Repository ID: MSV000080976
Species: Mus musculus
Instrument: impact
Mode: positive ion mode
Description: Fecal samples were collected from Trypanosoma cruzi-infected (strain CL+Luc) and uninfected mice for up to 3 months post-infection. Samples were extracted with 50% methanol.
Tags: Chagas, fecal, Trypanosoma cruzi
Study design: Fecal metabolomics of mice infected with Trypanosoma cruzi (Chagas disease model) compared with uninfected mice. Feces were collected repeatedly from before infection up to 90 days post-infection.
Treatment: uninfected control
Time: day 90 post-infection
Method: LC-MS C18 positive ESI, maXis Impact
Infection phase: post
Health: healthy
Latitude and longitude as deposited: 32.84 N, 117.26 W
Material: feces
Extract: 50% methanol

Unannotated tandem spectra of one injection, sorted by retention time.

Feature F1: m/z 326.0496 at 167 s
[279.999, 999] [233.040, 886] [246.047, 752] [261.036, 663] [308.032, 577] [295.023, 492] [162.058, 468] [264.002, 324] [232.032, 285] [280.169, 274] [260.028, 254] [265.011, 197] [279.029, 174] [262.039, 154]

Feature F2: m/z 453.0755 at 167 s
[245.189, 999] [86.101, 768] [162.058, 634] [282.031, 610] [264.022, 218] [110.075, 142] [244.136, 139] [208.065, 130] [132.105, 125] [246.191, 118] [136.081, 115] [190.053, 114] [120.085, 110] [246.012, 110]

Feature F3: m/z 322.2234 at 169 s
[151.127, 999] [278.225, 860] [280.204, 419] [235.184, 364] [86.100, 331] [278.138, 301] [84.086, 264] [276.211, 258] [162.059, 252] [280.169, 228] [144.086, 192] [129.106, 182] [130.090, 169] [120.085, 154]

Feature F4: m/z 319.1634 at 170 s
[277.132, 999] [302.127, 373] [259.121, 325] [231.080, 302] [151.126, 230] [278.225, 199] [278.135, 145] [284.116, 138] [211.090, 118] [120.086, 87] [86.101, 81] [233.141, 80] [235.183, 78] [132.047, 70]

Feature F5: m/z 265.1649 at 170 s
[120.085, 999] [177.059, 382] [72.086, 372] [145.032, 260] [110.076, 186] [166.091, 147] [162.058, 95] [84.087, 86] [103.058, 77] [104.058, 74] [205.080, 73] [70.071, 63] [116.072, 61] [149.066, 60]

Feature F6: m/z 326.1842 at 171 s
[280.168, 999] [110.076, 193] [281.168, 102] [262.159, 88] [136.079, 82] [86.102, 69] [265.157, 65] [129.106, 59] [253.157, 52] [162.058, 48] [120.085, 46] [130.091, 45] [70.070, 44] [84.084, 40]

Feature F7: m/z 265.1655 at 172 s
[120.085, 999] [72.086, 398] [177.059, 271] [145.032, 203] [116.075, 106] [166.090, 104] [103.059, 96] [121.087, 89] [221.060, 78] [110.076, 71] [149.064, 70] [117.039, 47] [70.070, 45]

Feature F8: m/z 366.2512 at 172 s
[236.131, 999] [137.063, 446] [100.080, 149] [237.135, 111] [120.085, 93] [179.074, 82] [138.067, 49] [171.153, 48]

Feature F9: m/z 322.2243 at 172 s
[278.226, 999] [151.127, 911] [235.184, 434] [280.205, 430] [278.136, 410] [276.208, 216] [110.076, 177] [260.125, 168] [279.229, 153] [86.101, 143] [303.128, 141] [234.200, 133] [136.079, 129] [152.130, 119]

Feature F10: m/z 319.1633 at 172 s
[277.133, 999] [302.126, 319] [259.121, 299] [231.080, 259] [284.118, 150] [278.136, 123] [151.127, 109] [278.225, 106] [233.143, 84] [132.048, 65] [235.182, 55] [303.129, 51] [150.059, 51] [173.132, 50]

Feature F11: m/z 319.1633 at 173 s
[277.132, 999] [259.122, 370] [302.128, 346] [231.079, 321] [284.116, 162] [278.135, 131] [233.142, 89] [132.048, 74] [150.059, 73] [151.063, 56] [151.127, 56] [303.129, 46] [260.124, 45] [86.102, 45]

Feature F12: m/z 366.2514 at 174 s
[236.131, 999] [137.064, 440] [237.135, 111] [179.074, 64] [120.085, 64] [100.080, 53] [138.067, 45] [114.095, 42] [171.153, 41]

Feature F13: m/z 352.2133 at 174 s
[86.101, 999] [201.127, 789] [136.080, 556] [129.107, 518] [187.147, 515] [110.076, 362] [156.106, 335] [147.115, 287] [261.157, 262] [143.122, 228] [215.141, 225] [84.086, 223] [141.106, 200] [130.090, 199]

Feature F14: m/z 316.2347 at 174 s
[277.133, 999] [259.123, 421] [302.127, 379] [231.080, 325] [110.075, 320] [86.102, 260] [159.117, 234] [116.075, 160] [173.133, 160] [284.115, 157] [132.048, 116] [72.086, 116] [159.096, 115] [84.087, 113]

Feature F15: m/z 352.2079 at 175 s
[86.102, 999] [201.127, 635] [136.080, 571] [143.122, 491] [165.059, 367] [187.148, 364] [129.106, 354] [182.085, 287] [156.106, 284] [147.117, 261] [261.160, 237] [84.086, 230] [130.090, 220] [215.144, 208]

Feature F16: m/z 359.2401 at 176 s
[183.117, 999] [182.133, 767] [86.101, 418] [200.144, 387] [84.050, 271] [138.095, 256] [155.122, 242] [72.086, 221] [129.106, 196] [110.076, 187] [297.129, 187] [197.132, 177] [136.080, 170] [147.116, 162]

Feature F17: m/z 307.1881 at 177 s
[70.070, 999] [112.092, 882] [137.064, 399] [203.037, 271] [170.100, 245] [86.101, 244] [110.074, 230] [221.049, 219] [84.086, 212] [175.123, 209] [146.032, 149] [129.108, 145] [130.069, 124] [147.118, 100]

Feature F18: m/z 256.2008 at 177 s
[238.183, 999] [220.173, 589] [239.186, 148] [110.076, 90] [96.086, 66] [225.059, 64] [221.176, 64] [84.085, 57] [122.099, 51] [108.085, 50]

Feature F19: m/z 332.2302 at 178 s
[173.132, 999] [132.049, 373] [128.111, 215] [330.122, 188] [244.111, 149] [101.075, 114] [120.084, 104] [129.107, 102] [105.061, 102] [72.086, 86] [86.101, 73] [174.135, 67] [74.066, 52] [187.147, 50]

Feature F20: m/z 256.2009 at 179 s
[238.183, 999] [220.173, 668] [239.187, 141] [221.176, 81] [225.058, 58] [108.084, 55] [96.086, 53] [192.179, 46] [84.085, 45] [110.075, 42]

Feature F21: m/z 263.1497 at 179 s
[120.085, 999] [116.075, 259] [103.058, 106] [121.088, 65] [110.076, 60] [70.070, 56]

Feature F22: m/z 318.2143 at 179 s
[159.117, 999] [86.101, 462] [102.096, 379] [173.132, 328] [72.086, 230] [110.076, 174] [277.132, 150] [114.095, 140] [136.080, 128] [123.120, 121] [147.117, 118] [120.086, 100] [130.092, 99] [84.085, 93]

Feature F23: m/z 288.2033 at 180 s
[129.106, 999] [72.087, 366] [86.102, 274] [170.100, 248] [132.107, 138] [130.126, 98] [110.074, 91] [120.085, 82] [143.122, 78] [166.054, 61] [216.106, 61] [130.107, 56] [215.103, 54] [157.100, 53]

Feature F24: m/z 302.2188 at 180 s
[143.121, 999] [195.095, 504] [72.086, 492] [86.101, 408] [110.074, 181] [285.127, 171] [144.107, 148] [144.123, 100] [171.119, 92] [157.136, 89] [144.084, 70] [130.089, 66] [70.071, 59] [207.096, 56]

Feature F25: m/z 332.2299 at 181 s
[132.048, 999] [173.133, 517] [330.123, 397] [244.111, 382] [105.062, 281] [86.101, 229] [120.084, 180] [133.053, 142] [130.090, 124] [110.074, 123] [70.070, 94] [129.106, 91] [157.136, 90] [216.114, 86]

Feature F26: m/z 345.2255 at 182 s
[187.111, 999] [72.086, 364] [86.100, 360] [141.106, 318] [166.090, 298] [127.091, 261] [212.093, 256] [142.090, 255] [169.101, 247] [229.122, 241] [329.115, 200] [110.075, 159] [201.127, 152] [186.127, 148]

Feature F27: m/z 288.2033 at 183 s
[132.105, 999] [86.101, 655] [72.086, 649] [143.122, 506] [189.127, 367] [170.100, 357] [129.106, 300] [110.075, 157] [157.103, 155] [166.054, 137] [84.086, 135] [120.085, 124] [216.105, 98] [133.110, 86]

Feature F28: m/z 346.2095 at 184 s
[201.127, 999] [187.111, 925] [86.101, 620] [72.087, 483] [132.106, 437] [141.106, 338] [169.101, 301] [155.122, 292] [142.089, 289] [110.075, 266] [84.087, 241] [212.096, 220] [129.106, 214] [267.209, 212]

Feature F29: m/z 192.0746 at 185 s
[146.064, 999] [128.054, 484] [132.049, 178] [147.067, 69] [118.069, 55] [129.054, 47]

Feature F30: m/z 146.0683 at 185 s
[128.053, 999] [129.050, 306] [91.059, 166] [117.061, 98] [105.049, 68] [118.069, 65] [130.046, 48] [101.043, 42]

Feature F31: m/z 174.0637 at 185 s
[128.053, 999] [146.064, 788] [132.048, 376] [129.053, 133] [118.070, 107] [104.054, 88] [91.060, 80] [147.067, 55] [105.049, 50] [117.062, 50]

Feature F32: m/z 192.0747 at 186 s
[146.064, 999] [128.053, 511] [132.048, 192] [147.067, 68] [118.069, 59] [129.054, 46]

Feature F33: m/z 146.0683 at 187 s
[128.053, 999] [129.050, 325] [91.059, 172] [117.061, 95] [105.049, 86] [118.069, 64] [130.047, 54] [101.043, 43]

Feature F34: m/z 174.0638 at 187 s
[128.053, 999] [146.064, 693] [132.048, 348] [129.052, 125] [104.053, 105] [118.069, 92] [91.059, 81] [147.067, 75] [117.060, 45] [105.049, 43]

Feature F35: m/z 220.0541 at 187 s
[146.064, 999] [128.054, 335] [202.022, 232] [132.048, 171] [118.069, 141] [130.072, 95] [202.002, 80] [147.065, 79] [184.008, 57] [129.052, 57] [107.053, 54] [186.027, 50] [204.037, 50] [120.085, 44]

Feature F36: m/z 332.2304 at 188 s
[233.153, 999] [173.133, 920] [132.106, 920] [72.086, 828] [128.112, 645] [187.147, 527] [86.101, 515] [74.065, 378] [127.090, 270] [215.142, 268] [123.047, 232] [138.097, 203] [136.078, 188] [197.132, 183]

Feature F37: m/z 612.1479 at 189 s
[421.073, 999] [266.036, 778] [248.027, 367] [439.082, 330] [422.076, 243] [230.013, 110] [284.046, 107] [267.039, 93] [136.079, 73] [440.086, 69] [146.064, 67] [244.168, 61] [192.070, 57] [418.128, 56]

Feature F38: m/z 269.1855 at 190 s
[133.105, 999] [179.110, 574] [107.090, 564] [105.074, 540] [147.121, 527] [109.105, 475] [119.089, 466] [95.090, 446] [149.100, 439] [135.085, 410] [120.084, 370] [175.117, 364] [93.074, 352] [173.136, 340]

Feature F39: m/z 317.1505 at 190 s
[175.080, 999] [123.048, 788] [149.063, 367] [163.080, 239] [120.085, 138] [110.075, 130] [176.084, 130] [137.063, 125] [130.089, 100] [299.131, 94] [86.101, 90] [161.062, 80] [158.123, 77] [147.117, 68]

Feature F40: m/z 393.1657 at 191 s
[216.090, 999] [86.101, 681] [300.113, 630] [279.138, 545] [240.092, 531] [185.169, 488] [120.085, 429] [136.081, 364] [70.070, 275] [110.075, 273] [72.086, 195] [130.090, 193] [166.066, 188] [166.089, 185]

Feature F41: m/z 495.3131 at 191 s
[466.272, 999] [478.272, 425] [421.214, 384] [467.275, 354] [155.122, 354] [452.256, 321] [225.095, 268] [112.116, 248] [350.177, 172] [479.276, 163] [129.143, 157] [100.080, 139] [422.217, 119] [253.089, 115]

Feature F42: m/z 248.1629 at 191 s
[225.094, 999] [155.122, 595] [112.116, 208] [210.071, 145] [226.098, 140] [84.086, 129] [113.076, 111] [107.054, 110] [131.054, 99] [120.061, 96] [91.059, 87] [119.053, 72] [182.076, 66] [207.084, 59]

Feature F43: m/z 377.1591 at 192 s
[243.091, 999] [120.084, 148] [172.088, 145] [244.094, 122] [166.089, 104] [216.081, 104] [110.075, 71] [200.083, 70] [141.107, 67] [84.085, 62] [72.086, 61] [130.089, 60] [86.102, 56] [184.099, 54]

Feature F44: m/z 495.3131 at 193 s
[466.272, 999] [478.272, 470] [421.214, 397] [155.122, 390] [467.275, 366] [452.257, 313] [225.094, 282] [112.116, 261] [350.177, 190] [129.143, 170] [100.080, 154] [479.275, 150] [422.217, 122] [253.089, 121]

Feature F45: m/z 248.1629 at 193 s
[225.094, 999] [155.122, 578] [112.116, 231] [84.086, 164] [226.097, 143] [113.075, 142] [210.071, 139] [107.054, 133] [91.059, 118] [131.053, 108] [120.061, 90] [119.053, 81] [182.077, 76] [179.089, 65]

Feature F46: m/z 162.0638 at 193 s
[116.054, 999] [144.049, 554] [89.043, 444] [120.048, 363] [92.054, 338] [65.043, 78] [132.045, 77] [145.053, 58] [93.058, 53] [117.056, 52]

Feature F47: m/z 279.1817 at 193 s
[120.085, 999] [86.101, 374] [103.059, 110] [121.088, 85] [167.112, 83] [84.086, 71] [130.068, 59] [110.075, 57] [132.085, 48] [159.095, 47] [107.053, 43] [166.090, 42]

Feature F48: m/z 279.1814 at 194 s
[86.101, 999] [120.085, 798] [166.090, 105] [121.087, 102] [167.110, 88] [87.105, 80] [69.075, 67] [103.059, 59] [130.070, 46]

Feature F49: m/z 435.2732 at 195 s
[227.106, 999] [185.170, 992] [199.111, 883] [86.101, 717] [204.137, 677] [173.132, 533] [318.180, 410] [129.106, 385] [72.086, 284] [301.153, 272] [130.089, 268] [70.070, 263] [431.262, 259] [120.085, 244]

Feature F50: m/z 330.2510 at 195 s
[171.153, 999] [72.087, 753] [86.101, 216] [173.133, 151] [231.172, 151] [199.148, 117] [132.106, 91] [225.095, 73] [172.156, 70] [110.076, 67] [136.079, 64] [70.070, 62] [130.089, 58] [120.085, 53]

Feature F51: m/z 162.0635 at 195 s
[116.054, 999] [144.049, 474] [89.044, 468] [120.047, 118] [134.065, 110] [92.054, 82] [118.069, 82] [94.069, 82] [118.045, 72] [117.059, 62]

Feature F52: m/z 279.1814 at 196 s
[86.101, 999] [120.085, 505] [191.073, 116] [166.090, 95] [225.094, 78] [107.054, 73] [69.076, 64] [87.104, 43] [131.054, 41]

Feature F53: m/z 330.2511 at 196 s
[171.153, 999] [72.086, 844] [86.101, 200] [231.174, 190] [199.147, 118] [132.106, 105] [110.076, 91] [172.154, 86] [173.134, 77] [136.080, 72] [84.085, 69] [185.169, 62] [268.098, 49] [130.090, 42]

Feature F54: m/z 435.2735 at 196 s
[199.111, 999] [227.106, 946] [185.169, 937] [86.101, 858] [318.180, 657] [204.137, 557] [70.071, 408] [206.121, 356] [329.184, 345] [301.154, 312] [129.107, 304] [431.265, 304] [215.142, 302] [120.085, 293]

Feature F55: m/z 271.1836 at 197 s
[107.054, 999] [150.072, 535] [155.122, 509] [191.074, 415] [112.117, 405] [165.095, 260] [163.079, 224] [84.086, 153] [135.048, 143] [206.121, 133] [113.075, 120] [151.077, 102] [148.055, 87] [129.143, 85]

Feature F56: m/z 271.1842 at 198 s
[107.053, 999] [150.071, 553] [155.122, 526] [191.074, 426] [112.116, 410] [165.095, 240] [163.079, 212] [84.085, 200] [135.049, 199] [113.075, 140] [206.120, 125] [151.078, 109] [108.057, 85] [121.069, 76]

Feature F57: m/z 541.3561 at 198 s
[191.074, 999] [377.257, 470] [129.143, 204] [248.131, 165] [319.205, 133] [362.247, 131] [151.080, 129] [192.077, 118] [378.260, 113] [112.116, 110] [303.172, 91] [360.230, 81] [155.121, 75] [393.288, 74]

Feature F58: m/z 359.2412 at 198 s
[200.143, 999] [155.122, 756] [86.101, 508] [141.106, 489] [183.116, 415] [132.105, 146] [201.145, 106] [166.090, 106] [138.095, 83] [159.095, 83] [130.092, 67] [212.095, 65] [96.086, 65] [120.084, 62]

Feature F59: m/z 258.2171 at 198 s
[240.199, 999] [222.189, 409] [241.202, 124] [223.193, 52] [95.090, 48] [81.074, 44]

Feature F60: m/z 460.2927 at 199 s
[136.080, 999] [86.102, 800] [323.093, 387] [120.086, 384] [187.149, 372] [249.164, 301] [130.090, 256] [129.107, 246] [198.091, 235] [197.133, 233] [173.132, 226] [247.115, 217] [244.133, 213] [201.058, 210]

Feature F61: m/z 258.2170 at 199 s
[240.199, 999] [222.189, 382] [241.202, 93] [95.090, 69] [81.075, 49] [223.193, 46]

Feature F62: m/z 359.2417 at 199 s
[200.143, 999] [86.101, 843] [155.122, 657] [141.106, 537] [183.117, 371] [212.096, 239] [166.089, 215] [132.105, 187] [187.112, 166] [201.127, 153] [120.086, 134] [188.073, 123] [138.095, 123] [229.121, 116]

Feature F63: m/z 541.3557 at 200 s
[191.074, 999] [377.257, 459] [136.080, 287] [129.143, 211] [248.131, 184] [86.102, 163] [200.143, 146] [295.168, 141] [303.173, 136] [112.116, 127] [206.121, 124] [362.246, 123] [265.158, 121] [229.159, 115]

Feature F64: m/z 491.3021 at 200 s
[466.271, 999] [265.089, 991] [155.122, 699] [279.137, 671] [478.273, 504] [229.206, 445] [421.214, 373] [112.117, 336] [251.073, 334] [225.094, 310] [452.256, 302] [86.102, 272] [464.258, 268] [129.143, 260]

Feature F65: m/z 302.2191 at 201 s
[86.101, 999] [143.122, 839] [132.106, 197] [189.126, 74] [218.157, 48] [171.117, 46] [144.125, 44]

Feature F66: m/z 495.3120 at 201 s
[493.283, 999] [466.272, 749] [265.089, 577] [155.122, 409] [478.273, 308] [467.276, 294] [421.215, 264] [229.206, 230] [112.116, 208] [225.094, 203] [452.258, 200] [129.143, 191] [350.175, 148] [251.073, 140]

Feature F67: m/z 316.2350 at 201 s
[86.101, 999] [188.075, 790] [157.138, 581] [146.064, 250] [287.119, 241] [269.108, 198] [120.085, 169] [132.107, 168] [110.073, 141] [205.100, 129] [170.064, 118] [159.095, 115] [144.084, 106] [158.121, 95]

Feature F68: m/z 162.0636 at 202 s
[116.053, 999] [144.048, 500] [89.044, 411] [120.049, 166] [117.058, 104] [134.064, 103] [92.054, 73] [145.053, 62] [94.069, 49]

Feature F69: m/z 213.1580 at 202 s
[135.121, 999] [93.075, 290] [107.090, 193] [79.059, 126] [133.105, 105] [136.124, 79] [91.059, 79] [149.136, 66] [83.054, 60] [105.074, 56] [105.049, 52] [97.069, 44]

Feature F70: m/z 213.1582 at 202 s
[135.121, 999] [93.075, 328] [107.090, 219] [79.059, 183] [133.105, 113] [91.059, 98] [105.049, 66] [136.124, 62] [149.136, 57] [105.074, 55] [81.075, 52] [83.055, 49] [97.070, 47]

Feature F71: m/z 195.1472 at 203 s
[135.121, 999] [93.075, 365] [107.090, 293] [79.059, 208] [133.105, 161] [105.050, 152] [105.076, 106] [91.059, 105] [136.125, 91] [135.048, 89] [95.055, 61] [83.054, 51] [81.074, 46] [119.090, 41]

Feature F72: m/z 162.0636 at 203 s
[116.054, 999] [144.048, 549] [89.043, 343] [120.048, 131] [117.057, 101] [92.054, 69] [145.052, 69] [134.064, 44] [94.070, 41]

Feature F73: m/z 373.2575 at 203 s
[86.101, 999] [197.132, 467] [215.143, 454] [242.153, 314] [120.085, 295] [132.107, 287] [315.172, 259] [102.059, 199] [243.138, 196] [196.149, 168] [84.049, 160] [252.141, 143] [130.091, 141] [84.086, 137]

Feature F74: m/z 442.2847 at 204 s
[206.121, 999] [205.137, 171] [277.194, 156] [207.124, 155] [276.210, 122] [294.221, 109] [107.054, 107] [425.245, 88] [220.137, 70] [72.086, 53] [223.148, 45] [149.063, 43] [186.127, 41]

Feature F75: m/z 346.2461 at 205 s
[187.148, 999] [86.101, 822] [233.153, 430] [142.127, 244] [132.106, 222] [215.143, 182] [275.149, 157] [74.065, 141] [169.138, 103] [188.152, 103] [110.076, 103] [101.075, 100] [120.086, 94] [143.124, 89]

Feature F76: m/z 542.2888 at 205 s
[265.158, 999] [295.168, 904] [279.173, 832] [313.179, 813] [218.106, 609] [458.230, 592] [187.148, 531] [200.095, 499] [331.189, 480] [86.101, 410] [279.137, 377] [293.152, 366] [236.117, 354] [269.152, 318]

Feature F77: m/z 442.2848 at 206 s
[206.121, 999] [205.137, 162] [207.124, 151] [277.194, 143] [107.054, 126] [276.210, 104] [294.221, 97] [425.246, 80] [220.136, 70] [72.086, 55] [149.064, 46]

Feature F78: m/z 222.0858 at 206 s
[162.059, 999] [144.048, 174] [134.064, 121] [116.054, 70] [148.044, 61] [163.063, 57]

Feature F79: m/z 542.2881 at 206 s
[265.158, 999] [236.115, 853] [313.179, 793] [279.174, 776] [187.148, 658] [295.169, 630] [218.105, 611] [458.231, 581] [86.101, 512] [200.095, 437] [199.147, 429] [331.189, 383] [279.139, 358] [269.152, 337]

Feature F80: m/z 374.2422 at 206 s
[86.101, 999] [243.137, 395] [120.085, 345] [157.137, 342] [132.105, 326] [197.132, 280] [215.142, 210] [116.074, 162] [102.059, 103] [143.121, 97] [233.166, 96] [84.086, 93] [189.127, 82] [242.154, 81]

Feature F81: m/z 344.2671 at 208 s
[86.101, 999] [185.168, 569] [229.158, 265] [72.086, 216] [70.070, 136] [245.190, 126] [187.148, 92] [183.152, 92] [213.164, 72] [132.105, 63] [110.076, 48] [186.172, 41]

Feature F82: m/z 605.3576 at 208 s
[244.132, 999] [187.148, 393] [236.116, 311] [313.179, 303] [215.142, 272] [331.189, 262] [229.158, 261] [323.162, 258] [341.173, 237] [295.167, 209] [349.199, 200] [377.192, 184] [293.152, 175] [406.236, 163]

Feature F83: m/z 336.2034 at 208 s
[120.085, 999] [86.101, 765] [166.089, 440] [110.077, 337] [177.107, 317] [175.127, 220] [161.110, 195] [136.080, 168] [320.199, 160] [223.111, 153] [70.071, 144] [129.107, 144] [107.054, 138] [144.105, 137]

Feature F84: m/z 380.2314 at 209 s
[187.148, 999] [86.101, 182] [142.126, 151] [188.151, 103] [101.076, 83] [120.085, 70] [143.123, 69]

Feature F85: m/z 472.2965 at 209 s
[206.121, 999] [236.131, 852] [137.064, 234] [207.124, 185] [455.255, 167] [205.136, 160] [307.207, 148] [237.135, 131] [277.193, 130] [324.233, 121] [294.220, 118] [107.053, 114] [235.146, 112] [250.147, 111]

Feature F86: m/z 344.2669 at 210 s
[86.101, 999] [229.158, 813] [185.169, 362] [72.086, 177] [120.087, 176] [298.074, 165] [110.075, 137] [70.071, 133] [266.048, 114] [187.149, 113] [230.161, 107] [132.107, 103] [84.086, 102] [213.165, 95]

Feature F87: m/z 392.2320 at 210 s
[199.148, 999] [98.101, 939] [236.999, 932] [319.176, 763] [235.003, 630] [120.085, 624] [390.007, 479] [86.101, 317] [171.152, 313] [155.120, 289] [238.005, 260] [136.080, 204] [236.003, 200] [147.117, 183]

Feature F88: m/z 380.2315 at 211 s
[187.148, 999] [86.101, 300] [142.127, 187] [120.085, 123] [101.075, 116] [188.150, 107] [166.090, 85] [74.065, 67] [143.123, 61]

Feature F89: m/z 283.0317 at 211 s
[152.020, 999] [132.015, 130] [108.048, 110] [156.015, 88] [92.055, 86] [86.010, 70] [153.023, 60] [154.016, 53]

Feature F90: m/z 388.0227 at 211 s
[235.003, 999] [236.007, 165] [126.026, 84] [237.000, 68] [319.174, 52] [177.014, 47]

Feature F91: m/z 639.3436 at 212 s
[263.142, 999] [295.168, 899] [323.163, 529] [265.157, 515] [293.153, 493] [116.075, 415] [313.179, 409] [440.219, 332] [120.085, 325] [279.138, 264] [470.231, 218] [296.171, 182] [264.145, 172] [341.172, 161]
